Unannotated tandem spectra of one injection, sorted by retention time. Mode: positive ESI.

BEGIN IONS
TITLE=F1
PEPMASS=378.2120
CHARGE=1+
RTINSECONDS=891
96.9938 42
99.0451 53
101.1261 31
111.1484 35
113.0525 39
115.0528 71
123.1589 58
135.1263 11
136.9590 25
142.1381 10
149.1796 10
151.1349 11
157.0408 34
159.0905 9
171.0676 10
201.1902 9
231.1213 19
248.2242 38
317.9316 14
319.2592 9
327.3099 10
334.3463 11
342.3840 14
343.2047 18
359.3316 36
360.3386 100
361.3380 90
378.2170 9
END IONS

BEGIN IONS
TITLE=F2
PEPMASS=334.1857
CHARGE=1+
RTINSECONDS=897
99.1260 15
101.1062 24
109.0990 22
113.1414 19
115.0556 30
123.1393 17
131.0222 7
141.1518 6
149.1034 23
157.1613 27
163.2015 5
167.0740 20
171.1585 19
175.1589 5
177.9534 5
187.2341 8
204.1174 8
221.1111 5
236.1976 5
241.2010 8
257.1033 5
258.3089 6
267.3166 5
274.2301 22
298.3094 8
299.2363 19
316.1361 84
317.1835 100
END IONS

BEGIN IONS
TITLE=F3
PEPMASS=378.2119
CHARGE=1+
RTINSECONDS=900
85.1209 10
97.0894 43
99.1252 54
101.0874 23
111.1104 19
113.0920 46
115.1162 27
125.0966 8
138.1701 11
141.1828 20
151.1177 7
157.0905 20
159.1694 13
170.9424 8
173.0463 7
195.1768 7
231.2150 14
248.1800 48
287.1773 7
289.3307 10
295.1370 6
318.2532 8
319.6684 7
320.2989 12
343.2389 17
359.2534 25
360.3116 100
361.3245 68
END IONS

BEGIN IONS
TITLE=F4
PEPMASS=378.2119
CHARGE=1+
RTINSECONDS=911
85.1133 8
91.1036 9
97.0647 45
99.0794 40
101.0914 23
115.1178 40
122.9699 29
123.9290 11
124.8754 13
136.9102 19
139.1292 11
141.0973 40
157.1304 34
173.1604 11
182.1120 9
195.1295 9
231.1596 20
248.1809 52
289.3172 20
315.3563 9
318.3585 14
319.2294 10
322.3718 9
342.3693 9
343.2884 19
359.4311 12
360.2811 100
361.2338 47
END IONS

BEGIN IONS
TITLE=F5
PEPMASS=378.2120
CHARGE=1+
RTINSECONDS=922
97.1286 39
98.9907 45
101.1389 39
111.1027 18
113.0988 48
115.0355 44
123.0858 40
137.1445 12
139.0523 26
141.0785 27
155.1174 15
157.1513 31
171.1638 12
248.3143 23
261.9490 15
290.1211 17
296.7972 10
318.1344 28
320.2329 24
331.3685 12
333.3174 12
336.0144 10
342.4010 13
343.2086 14
359.3157 32
360.2440 100
361.2729 68
369.0605 11
END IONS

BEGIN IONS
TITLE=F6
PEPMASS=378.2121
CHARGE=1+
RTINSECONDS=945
97.1166 39
101.1120 26
113.0784 36
115.0952 43
121.1021 10
123.1041 34
125.1264 9
127.1482 14
131.1019 11
139.1411 12
141.0595 28
142.1543 19
155.1624 18
157.1740 26
171.1779 13
231.0009 19
248.2193 37
271.2887 10
289.3368 14
290.2820 15
300.2997 11
318.1118 18
332.3298 16
333.2531 14
342.8323 28
359.3934 32
360.3568 100
361.3373 40
END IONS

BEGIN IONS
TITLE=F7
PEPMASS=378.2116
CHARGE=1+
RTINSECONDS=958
97.1330 44
98.9760 74
101.1323 25
109.1089 22
111.1062 20
113.0687 38
115.1373 83
123.1004 48
131.0871 9
136.9913 16
141.1143 40
152.9075 12
157.1364 46
158.9736 9
171.1416 19
183.1340 12
208.2411 11
227.1823 9
248.2205 40
273.8173 11
289.1492 20
318.2999 31
327.3645 10
342.3442 14
343.2993 13
359.3356 36
360.2847 100
361.2385 79
END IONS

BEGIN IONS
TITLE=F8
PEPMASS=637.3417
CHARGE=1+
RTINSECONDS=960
255.0785 2
281.1304 5
293.1297 1
311.1412 9
337.1931 5
353.1881 2
367.2039 16
375.1128 6
385.2144 4
431.1751 37
449.1318 6
525.1774 2
581.2404 6
637.3467 100
END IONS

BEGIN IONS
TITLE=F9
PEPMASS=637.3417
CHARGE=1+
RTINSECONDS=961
281.1348 3
311.2710 5
337.2228 5
353.1856 6
367.2037 13
375.1290 42
385.2334 5
417.2766 4
431.2117 100
449.1317 6
581.2834 25
END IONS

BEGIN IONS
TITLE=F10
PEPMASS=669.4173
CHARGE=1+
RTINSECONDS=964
308.2779 40
309.1867 38
311.2315 23
353.1773 13
361.3292 16
362.2474 16
369.1801 14
381.1675 13
383.2210 15
409.2336 12
423.2036 12
425.2997 17
437.3401 13
441.2069 12
481.3562 16
523.4554 19
537.5004 16
539.2793 63
549.4529 12
571.5938 50
593.3824 16
606.3285 12
609.3637 43
611.4952 91
613.3480 24
633.2352 13
651.3959 100
652.4836 25
END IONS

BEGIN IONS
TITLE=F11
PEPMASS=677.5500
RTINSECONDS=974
184.0736 100
185.0771 29
186.0780 12
END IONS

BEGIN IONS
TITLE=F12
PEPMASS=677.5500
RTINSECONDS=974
184.0955 100
185.0759 32
186.1485 16
659.5829 20
END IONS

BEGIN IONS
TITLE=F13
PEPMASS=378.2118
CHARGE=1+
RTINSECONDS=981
97.0897 46
99.0576 66
101.1409 28
111.0774 32
113.1051 30
120.9984 13
123.1205 46
125.1183 12
137.1667 25
139.1465 30
141.1348 26
142.1439 26
157.0564 49
165.2128 10
169.1618 12
171.2074 12
197.2267 10
248.2368 54
263.1761 9
278.2965 8
289.3256 12
311.2870 9
318.3144 19
331.3080 10
343.2475 16
359.3804 51
360.3947 100
361.2338 56
END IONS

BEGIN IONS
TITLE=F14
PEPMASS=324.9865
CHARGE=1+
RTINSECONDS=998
113.0672 4
123.0966 3
137.1483 8
169.1604 5
171.1544 4
181.1628 4
183.1976 7
187.1216 4
195.2167 7
206.2495 5
209.1750 5
211.2023 5
218.9107 7
223.0686 9
225.1984 5
234.0815 4
235.2063 7
237.2209 6
247.2280 4
253.0981 6
264.1560 6
265.2022 11
267.3105 13
269.1472 4
279.3265 14
289.3185 22
306.1897 21
307.2979 100
END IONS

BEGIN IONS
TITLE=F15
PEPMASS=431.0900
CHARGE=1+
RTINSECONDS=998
147.0659 9
149.0450 52
150.0439 8
151.0417 16
167.0556 8
225.0434 6
227.0401 5
324.9872 3
325.9885 3
326.9841 7
341.0186 29
342.0185 46
343.0159 100
359.0287 27
360.0294 47
361.0266 100
431.0886 10
END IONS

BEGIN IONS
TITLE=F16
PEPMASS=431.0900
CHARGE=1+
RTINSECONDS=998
341.0563 22
342.0558 40
343.0424 100
359.0000 6
360.0564 12
361.0195 28
END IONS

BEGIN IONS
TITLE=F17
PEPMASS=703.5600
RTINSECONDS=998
184.0798 100
185.1396 32
186.0517 15
684.6983 3
685.6169 14
END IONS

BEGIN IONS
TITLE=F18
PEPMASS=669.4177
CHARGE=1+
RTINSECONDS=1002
279.3024 4
295.3298 6
319.3016 3
349.3402 3
481.3569 4
495.1879 3
539.4768 5
544.5490 8
545.6207 8
549.5858 18
571.6114 100
595.5469 4
609.6060 7
611.4996 81
651.3127 8
END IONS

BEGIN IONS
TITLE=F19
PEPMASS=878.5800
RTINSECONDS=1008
273.2870 13
506.4843 13
527.3227 14
578.5369 23
579.7588 17
596.3467 26
603.8652 14
604.5980 13
607.6373 12
629.5822 12
662.2086 11
689.8976 26
693.6571 17
704.5432 19
732.7864 12
734.8342 13
747.8116 17
748.5882 38
759.5843 15
780.4951 11
791.2023 45
804.6036 17
815.6326 14
818.7880 69
819.6571 25
830.6104 11
860.7698 100
861.8254 37
END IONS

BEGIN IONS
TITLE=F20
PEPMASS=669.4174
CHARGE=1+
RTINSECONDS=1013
237.1048 4
251.1530 5
283.3446 7
293.2201 4
311.2241 8
327.3201 4
329.3347 4
341.4026 5
381.3914 5
423.2582 4
457.4619 5
483.3565 4
523.6942 6
537.9518 4
539.3481 13
543.5364 6
544.5656 66
545.5823 48
547.5733 3
549.7415 12
571.5518 100
581.5004 4
595.3909 4
609.5869 6
611.3865 38
650.5630 8
651.5836 25
652.6162 11
END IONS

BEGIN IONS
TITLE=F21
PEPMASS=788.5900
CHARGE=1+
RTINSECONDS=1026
367.2214 4
601.6716 13
602.6519 19
603.6394 100
730.6759 35
END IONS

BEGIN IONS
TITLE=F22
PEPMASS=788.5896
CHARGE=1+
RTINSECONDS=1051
603.6015 100
647.5607 13
730.6610 18
END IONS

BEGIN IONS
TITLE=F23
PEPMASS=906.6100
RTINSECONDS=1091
286.9884 80
355.1562 41
429.1481 34
430.0449 18
504.3209 19
520.4644 20
564.4464 18
578.4042 22
602.3837 17
620.5755 19
627.5826 37
629.7125 42
660.6589 17
721.7245 19
723.7198 23
752.6918 17
768.6347 18
776.0068 35
782.7550 19
802.8298 22
819.7187 19
832.6279 16
845.7686 25
846.7208 98
847.8848 68
848.8889 43
888.7332 100
889.8218 53
END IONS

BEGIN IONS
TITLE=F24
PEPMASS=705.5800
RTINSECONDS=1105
184.0736 100
185.0772 27
186.0780 11
END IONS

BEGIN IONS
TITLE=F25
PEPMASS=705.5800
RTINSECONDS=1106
184.0645 100
185.1370 22
186.1820 11
687.7324 12
END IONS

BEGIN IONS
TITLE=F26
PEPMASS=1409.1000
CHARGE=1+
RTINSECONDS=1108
703.6724 77
704.6758 22
705.9114 19
706.6378 85
707.5601 6
717.6262 3
720.6135 10
886.7574 6
887.7859 11
889.0409 24
889.7344 100
890.6742 8
END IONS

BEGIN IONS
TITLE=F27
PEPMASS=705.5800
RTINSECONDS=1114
184.0494 100
185.0877 26
186.0531 10
686.6485 5
687.6309 12
END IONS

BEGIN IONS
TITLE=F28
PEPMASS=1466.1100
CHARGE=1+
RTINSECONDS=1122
732.8447 100
733.7109 100
734.6433 29
746.7325 12
747.7355 16
748.7313 4
915.7914 4
916.7963 7
1406.2618 3
END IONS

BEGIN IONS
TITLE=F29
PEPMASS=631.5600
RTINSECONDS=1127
271.2779 7
272.2956 6
341.4060 86
342.3463 100
343.3192 18
END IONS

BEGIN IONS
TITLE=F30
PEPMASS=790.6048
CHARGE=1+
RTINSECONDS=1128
133.0441 5
163.1905 5
164.8916 5
184.0734 100
323.8473 6
370.4193 6
506.7838 6
605.5479 13
649.5179 14
727.7768 5
END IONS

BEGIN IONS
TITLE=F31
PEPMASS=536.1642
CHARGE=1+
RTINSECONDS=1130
147.0659 10
149.0451 56
167.0557 9
221.0848 14
223.0640 12
225.0435 4
239.0954 5
281.0516 100
299.0623 89
326.9665 11
341.0184 15
344.9772 21
355.0710 3
359.0291 14
415.0375 56
503.1083 4
END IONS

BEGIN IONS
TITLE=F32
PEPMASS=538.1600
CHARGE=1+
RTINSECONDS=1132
147.0658 15
149.0450 98
150.0440 13
151.0416 25
167.0556 15
221.0846 21
223.0668 13
225.0554 7
281.0515 91
282.0518 47
283.0487 97
299.0620 81
300.0626 39
301.0593 91
326.9654 8
328.9639 13
342.0185 7
343.0153 19
344.9771 14
345.9772 9
346.9742 32
359.0286 8
360.0289 7
361.0263 19
415.0361 14
416.0374 21
417.0353 100
505.1051 6
END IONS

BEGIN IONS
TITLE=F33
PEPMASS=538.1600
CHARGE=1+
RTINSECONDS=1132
281.0846 10
282.0717 5
283.0562 11
299.0204 4
301.0307 4
504.2685 7
505.1371 45
520.2414 13
521.1945 100
END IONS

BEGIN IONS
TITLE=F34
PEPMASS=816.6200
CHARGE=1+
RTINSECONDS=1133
629.6327 11
630.6533 15
631.6145 100
758.6527 3
END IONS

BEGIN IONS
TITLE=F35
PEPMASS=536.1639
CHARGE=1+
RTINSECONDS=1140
147.0659 10
149.0451 57
167.0556 10
221.0847 14
223.0641 13
225.0437 4
239.0955 5
281.0515 100
299.0622 89
326.9666 11
341.0182 16
344.9770 22
355.0708 4
359.0289 14
415.0373 56
503.1071 3
END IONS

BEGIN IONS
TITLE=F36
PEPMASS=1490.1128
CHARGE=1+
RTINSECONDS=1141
732.6328 90
746.6596 13
758.6644 100
772.6682 14
915.7056 5
941.7393 5
1431.1566 4
END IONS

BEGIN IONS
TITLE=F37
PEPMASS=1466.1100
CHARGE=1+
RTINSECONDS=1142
732.7770 77
733.7057 100
734.6607 30
746.7144 10
747.7368 14
748.7240 4
915.8177 4
916.8290 5
END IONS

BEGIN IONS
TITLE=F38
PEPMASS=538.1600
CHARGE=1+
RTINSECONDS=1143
147.0661 16
149.0449 100
150.0434 12
151.0418 25
167.0553 17
221.0842 15
222.0853 5
223.0650 13
225.0590 7
281.0511 80
282.0517 37
283.0486 88
299.0619 74
300.0621 34
301.0593 87
326.9649 7
328.9633 16
341.0196 7
342.0199 6
343.0155 17
344.9762 13
345.9757 8
346.9734 33
359.0283 4
361.0271 21
415.0356 12
416.0390 10
417.0352 80
END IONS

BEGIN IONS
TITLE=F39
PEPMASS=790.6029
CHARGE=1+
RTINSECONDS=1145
605.5920 12
649.5768 100
732.5884 16
END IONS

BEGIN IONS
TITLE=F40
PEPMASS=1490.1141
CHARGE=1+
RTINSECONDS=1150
732.6107 93
733.6033 42
746.6375 15
747.7085 6
758.6426 100
759.6420 54
772.6531 15
773.6434 8
915.6482 5
916.7577 4
941.6849 6
942.8004 3
1432.2012 6
END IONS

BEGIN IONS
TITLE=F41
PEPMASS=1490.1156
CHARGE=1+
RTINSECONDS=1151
732.6205 93
746.6519 13
758.6432 100
772.6514 14
915.7114 5
941.6732 5
1431.0930 5
END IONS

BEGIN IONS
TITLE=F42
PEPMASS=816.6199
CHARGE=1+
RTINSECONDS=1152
629.6614 12
630.6312 13
631.6283 100
675.7236 8
758.6142 37
END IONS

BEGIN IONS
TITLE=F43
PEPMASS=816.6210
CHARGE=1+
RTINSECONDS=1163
629.7034 8
630.6559 15
631.6185 92
675.6235 41
758.6174 100
END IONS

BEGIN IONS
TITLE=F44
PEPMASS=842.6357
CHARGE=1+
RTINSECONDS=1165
655.6455 4
656.7632 8
657.6296 27
783.5687 10
784.7424 100
END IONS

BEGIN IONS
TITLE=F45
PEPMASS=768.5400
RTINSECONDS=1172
91.0541 3
95.0856 4
121.1014 3
146.9818 26
184.0735 37
185.0767 3
203.1802 5
204.1829 5
265.2522 4
266.2568 3
339.2895 20
340.2931 33
341.2963 14
563.5042 15
585.4854 32
625.5193 7
626.5237 27
627.5266 100
709.4796 18
END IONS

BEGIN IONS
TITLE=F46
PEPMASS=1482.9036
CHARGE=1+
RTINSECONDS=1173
366.2374 10
647.8007 7
705.7509 21
720.8831 12
721.6216 61
722.7682 37
736.5650 11
748.6102 26
750.0504 9
760.9149 14
761.6808 37
808.9182 7
819.7539 19
845.7068 22
883.1272 7
908.6158 12
1104.1670 69
1156.0808 16
1189.8750 32
1190.8254 27
1191.9589 68
1374.2849 10
1415.4623 24
1423.4127 23
1439.1088 29
1445.7959 17
1463.8132 34
1465.1362 100
END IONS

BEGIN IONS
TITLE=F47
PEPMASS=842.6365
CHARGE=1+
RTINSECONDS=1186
655.6986 7
656.7308 12
657.6593 100
658.3011 3
701.6127 26
784.7106 25
END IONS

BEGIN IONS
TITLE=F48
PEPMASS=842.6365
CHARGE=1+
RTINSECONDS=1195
655.7187 5
656.7327 11
657.6852 100
701.5745 13
784.6874 56
END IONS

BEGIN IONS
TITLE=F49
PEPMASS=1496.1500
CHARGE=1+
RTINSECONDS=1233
734.7127 74
735.6914 93
736.7078 24
748.7483 11
749.7485 13
750.7072 5
760.7349 79
761.7312 100
762.7056 32
774.7371 10
775.7515 15
776.8042 5
918.8239 6
943.7594 4
944.8157 5
945.8776 3
1436.2648 5
1437.3116 5
END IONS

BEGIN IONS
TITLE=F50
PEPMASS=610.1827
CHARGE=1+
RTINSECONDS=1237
149.0452 18
167.0558 3
221.0849 33
239.0955 13
266.9997 10
281.0518 20
285.0102 32
299.0625 19
344.9775 6
355.0708 100
400.9857 17
415.0377 10
418.9962 6
END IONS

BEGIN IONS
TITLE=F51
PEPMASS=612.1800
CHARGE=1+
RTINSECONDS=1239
147.0658 5
149.0452 29
221.0848 44
222.0853 15
223.0813 16
239.0954 18
240.0959 6
266.9996 11
268.9970 7
281.0517 21
282.0518 11
283.0487 13
285.0102 31
286.0104 15
287.0072 18
299.0623 21
300.0630 10
301.0594 12
355.0708 83
356.0713 68
357.0684 100
400.9846 7
401.9854 11
402.9836 18
415.0366 5
416.0387 7
417.0352 11
420.9944 7
END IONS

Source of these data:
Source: Homo sapiens
Instrument: LTQ Orbitrap Velos
Run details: method: lipidomics LC-MS/MS positive mode, LTQ Orbitrap Velos; extract: chloroform/methanol lipid phase (MPLEx); treatment: Ebola virus infection; material: hepatocarcinoma cell line cells; time: 72 h
Project: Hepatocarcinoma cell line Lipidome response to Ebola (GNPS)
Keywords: omics, lipidomics, Ebola
